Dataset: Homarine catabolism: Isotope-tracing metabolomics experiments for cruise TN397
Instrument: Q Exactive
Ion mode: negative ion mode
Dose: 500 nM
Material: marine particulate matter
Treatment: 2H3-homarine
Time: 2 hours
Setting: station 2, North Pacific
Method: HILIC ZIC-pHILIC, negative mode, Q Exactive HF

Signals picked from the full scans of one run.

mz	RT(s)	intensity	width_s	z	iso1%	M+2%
84.0192	536	1.5e5	9	-	-	-
132.8669	536	7.6e4	33	-	-	-
61.0359	536	7.5e4	34	-	-	-
140.0456	536	7.3e4	58	-	-	-
324.0091	536	5.9e4	8	-	-	-
148.0620	536	5.3e4	36	-	-	-
187.0972	536	5.3e4	12	-	-	-
204.0885	536	4.7e4	28	-	-	-
126.0300	536	4.5e4	6	-	-	-
94.0400	536	4.5e4	25	-	-	-
129.0296	536	4.5e4	30	-	-	-
174.0666	536	4.3e4	15	-	-	-
61.0046	537	1.0e5	16	-	-	-
187.0619	537	8.8e4	23	-	-	-
202.0731	537	8.6e4	41	-	-	-
137.0459	537	6.7e4	30	-	-	-
213.0889	537	6.6e4	8	-	-	-
160.0972	537	6.1e4	11	-	-	-
185.0826	537	5.6e4	36	-	-	-
407.1564	537	5.5e4	18	-	-	-
210.0783	537	4.7e4	21	-	-	-
130.9563	538	3.9e5	30	-	-	-
157.9074	538	1.6e5	32	-	-	-
132.9534	538	1.4e5	27	-	-	-
170.9962	538	8.6e4	23	-	-	-
259.9362	538	6.9e4	11	-	-	-
326.0070	538	4.5e4	16	-	-	-
152.0287	538	4.5e4	16	-	-	-
136.8907	539	1.6e5	66	-	-	-
98.0348	539	5.8e4	7	-	-	-
159.9047	539	4.7e4	33	-	-	-
328.1690	539	4.4e4	22	-	-	-
167.0125	540	1.4e5	43	-	-	-
91.0210	540	1.2e5	33	-	-	-
157.0114	540	4.6e4	16	-	-	-
61.0044	540	8.4e4	7	-	-	-
133.0146	540	8.1e4	11	-	-	-
76.0028	540	7.2e4	16	-	-	-
96.9208	540	6.3e4	18	-	-	-
213.0733	540	5.1e4	16	-	-	-
227.0699	540	4.7e4	47	-	-	-
68.0242	540	4.4e4	8	-	-	-
76.9868	541	1.8e5	19	-	-	-
270.1118	541	1.3e5	15	-	-	-
186.0183	541	1.1e5	11	-	-	-
152.0015	543	7.7e4	37	-	-	-
151.0447	543	5.4e4	11	-	-	-
211.0379	543	5.0e4	14	-	-	-
126.9026	543	4.6e4	13	-	-	-
188.0154	543	4.6e4	14	-	-	-
272.1086	543	4.4e4	9	-	-	-
286.9122	544	1.3e5	24	-	-	-
312.9088	544	6.9e4	34	-	-	-
288.9091	544	5.8e4	34	-	-	-
210.9314	545	3.9e5	37	-	-	-
136.8765	545	7.2e4	41	-	-	-
154.0172	546	2.7e5	26	-	-	-
94.9239	547	3.6e5	23	-	-	-
209.9338	547	1.1e5	19	-	-	-
96.9208	547	6.9e4	6	-	-	-
174.0247	547	4.8e4	21	-	-	-
232.9246	548	7.5e4	35	-	-	-
330.9194	549	1.2e5	34	-	-	-
128.8912	550	4.9e5	34	-	-	-
93.0447	550	4.9e4	8	-	-	-
289.0699	551	5.8e5	13	1	12	37
258.0986	553	7.3e4	14	-	-	-
412.1479	554	1.5e5	13	-	-	-
253.0931	554	1.0e5	11	-	-	-
247.0608	554	6.8e4	70	-	-	-
96.9208	554	6.6e4	6	-	-	-
156.0044	554	6.6e4	11	-	-	-
332.9164	554	6.5e4	31	-	-	-
61.0360	554	5.2e4	22	-	-	-
91.0290	555	5.3e5	6	-	-	-
146.0544	555	5.1e4	42	-	-	-
72.9419	557	4.7e5	14	-	-	-
155.0107	557	5.9e4	17	-	-	-
92.9269	558	5.2e5	30	-	-	-
105.0447	558	2.0e5	18	-	-	-
160.0621	558	8.0e4	6	-	-	-
94.0036	558	5.0e4	6	-	-	-
248.0540	559	2.3e5	105	-	-	-
160.0509	559	8.8e4	12	-	-	-
108.9009	559	4.5e4	36	-	-	-
61.0006	560	2.9e5	25	-	-	-
213.0891	560	5.2e4	42	-	-	-
259.1302	562	6.4e4	26	-	-	-
196.0646	564	1.6e5	97	-	-	-
92.9588	565	8.2e4	84	-	-	-
93.0196	565	6.7e4	24	-	-	-
94.9240	566	3.8e5	18	-	-	-
257.9392	566	2.4e5	58	-	-	-
194.8036	566	5.8e4	20	-	-	-
466.1349	567	4.5e4	14	-	-	-
183.9510	568	4.8e4	53	-	-	-
91.0290	569	4.9e5	18	-	-	-
112.9982	569	1.6e5	110	-	-	-
112.0142	570	5.1e4	103	-	-	-
188.0928	570	5.0e4	50	-	-	-
102.0549	572	6.0e4	25	-	-	-
134.8643	572	4.4e4	22	-	-	-
92.9269	575	5.1e5	10	-	-	-
114.0550	576	1.2e5	11	-	-	-
156.9970	577	9.6e4	62	-	-	-
61.0271	577	4.4e4	52	-	-	-
92.0324	578	4.4e4	10	-	-	-
96.9210	578	7.6e4	88	-	-	-
152.9950	581	2.6e5	12	-	-	-
80.0242	581	8.2e4	10	-	-	-
210.0784	581	4.7e4	31	-	-	-
133.0510	582	3.2e5	10	-	-	-
123.0554	582	1.3e5	34	-	-	-
201.0778	582	5.0e4	24	-	-	-
183.0670	582	4.7e4	16	-	-	-
94.0400	582	4.6e4	8	-	-	-
143.0354	582	4.5e4	16	-	-	-
185.0827	582	4.4e4	36	-	-	-
99.0188	583	1.2e5	17	-	-	-
318.0614	583	6.9e4	14	-	-	-
282.0846	583	5.9e4	10	-	-	-
180.0660	583	5.3e4	20	-	-	-
76.0028	583	4.4e4	30	-	-	-
61.0174	586	3.0e5	5	-	-	-
108.9187	587	6.4e4	14	-	-	-
61.0007	589	1.8e5	10	-	-	-
99.0187	589	1.0e5	5	-	-	-
89.9685	591	2.4e5	17	-	-	-
76.9869	591	1.2e5	6	-	-	-
480.9094	591	4.8e4	9	-	-	-
174.0248	592	4.8e4	8	-	-	-
99.0188	593	6.7e4	4	-	-	-
92.9269	594	5.4e5	22	-	-	-
450.1403	594	3.0e5	16	1	18	32
414.1636	594	1.6e5	16	-	-	-
412.1479	594	8.6e4	13	-	-	-
187.0972	594	7.8e4	13	-	-	-
280.0596	594	5.9e4	9	-	-	-
150.0552	594	5.1e4	11	-	-	-
110.9250	597	2.7e5	40	-	-	-
61.0011	600	1.3e5	7	-	-	-
91.0290	601	4.0e5	15	1	7	6
122.0349	601	1.7e5	23	-	-	-
99.0188	601	9.9e4	17	-	-	-
105.0182	604	1.0e5	14	-	-	-
204.0375	604	6.4e4	10	-	-	-
253.0930	605	1.2e5	11	-	-	-
166.0635	605	1.1e5	13	-	-	-
202.0403	605	7.8e4	13	-	-	-
92.9269	605	4.9e5	7	-	-	-
61.0174	605	1.9e5	5	-	-	-
61.0007	605	1.6e5	30	-	-	-
168.0604	605	4.9e4	10	-	-	-
215.0095	605	4.8e4	81	-	-	-
143.0453	607	5.7e4	13	-	-	-
92.9269	609	5.2e5	5	-	-	-
155.0107	609	1.4e5	12	-	-	-
149.0454	609	1.0e5	24	-	-	-
94.9240	613	3.8e5	20	-	-	-
92.9269	615	5.0e5	6	-	-	-
167.0125	615	3.3e5	24	-	-	-
91.0290	617	3.3e5	20	-	-	-
61.0011	617	1.1e5	13	-	-	-
76.9869	618	1.0e5	12	-	-	-
99.0188	619	8.7e4	12	-	-	-
61.0166	624	1.9e5	5	-	-	-
96.9183	624	5.2e4	9	-	-	-
107.0433	625	2.7e5	17	-	-	-
172.0277	625	1.0e5	8	-	-	-
160.0620	625	8.8e4	4	-	-	-
84.0192	625	7.5e4	20	-	-	-
135.0667	625	6.8e4	7	-	-	-
158.0464	625	5.9e4	6	-	-	-
179.0568	625	5.7e4	6	-	-	-
210.0784	625	4.9e4	9	-	-	-
92.9269	626	5.0e5	10	-	-	-
327.1201	626	2.2e5	11	1	21	-
110.9250	627	3.0e5	23	-	-	-
245.1144	627	8.6e4	9	-	-	-
785.0049	629	4.4e4	9	-	-	-
91.0290	631	2.6e5	4	-	-	-
693.3368	631	4.6e4	13	-	-	-
127.0503	632	8.0e4	14	-	-	-
838.6714	633	5.3e4	32	-	-	-
115.0291	633	4.6e4	44	-	-	-
836.6757	634	5.1e4	7	-	-	-
156.0559	634	4.3e4	7	-	-	-
167.0204	635	1.4e5	10	-	-	-
99.0188	635	9.6e4	15	-	-	-
80.0243	635	8.9e4	9	-	-	-
569.9948	635	7.4e4	8	-	-	-
384.4834	635	7.3e4	30	-	-	-
695.9994	636	6.9e4	5	-	-	-
307.1038	636	6.1e4	20	-	-	-
514.9946	636	4.6e4	20	-	-	-
191.0558	637	8.7e4	13	-	-	-
410.9849	637	8.5e4	21	-	-	-
136.0323	637	8.0e4	13	-	-	-
659.3330	637	5.5e4	6	-	-	-
552.6600	638	4.3e4	18	-	-	-
